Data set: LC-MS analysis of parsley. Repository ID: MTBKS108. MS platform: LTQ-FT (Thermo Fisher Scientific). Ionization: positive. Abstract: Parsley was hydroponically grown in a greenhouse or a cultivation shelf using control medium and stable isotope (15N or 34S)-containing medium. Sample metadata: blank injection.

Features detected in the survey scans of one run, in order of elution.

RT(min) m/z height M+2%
95.30 324.207 6.3e3 -
95.30 431.243 5.2e3 -
95.34 644.591 8.7e3 -
95.34 590.426 7.9e3 -
95.37 789.848 1.2e4 -
95.37 1105.763 9.9e3 -
95.37 198.185 7.0e3 -
95.37 654.539 6.1e3 -
95.37 595.381 5.5e3 -
95.37 345.282 5.2e3 -
95.41 502.653 1.4e4 -
95.41 394.946 5.5e3 -
95.41 1040.732 4.2e3 -
95.44 328.275 1.4e4 -
95.44 394.927 1.1e4 -
95.44 425.306 7.8e3 -
95.44 368.601 6.8e3 -
95.44 1287.172 4.2e3 -
95.44 449.942 4.1e3 -
95.48 921.482 7.8e3 -
95.51 552.881 1.4e4 -
95.51 502.620 1.1e4 -
95.51 460.738 4.8e3 -
95.51 425.298 4.4e3 -
95.55 963.534 5.7e3 -
95.55 552.931 5.6e3 -
95.59 394.934 8.5e3 -
95.59 324.207 5.8e3 -
95.59 1122.170 4.4e3 -
95.59 502.614 4.1e3 -
95.66 546.400 6.0e3 -
95.69 644.591 8.4e3 -
95.69 637.540 8.3e3 -
95.69 551.355 5.0e3 -
95.73 502.634 1.6e4 -
95.73 561.397 1.0e4 -
95.73 253.086 1.0e4 -
95.73 368.598 8.6e3 -
95.73 371.101 6.6e3 -
95.73 282.279 6.1e3 -
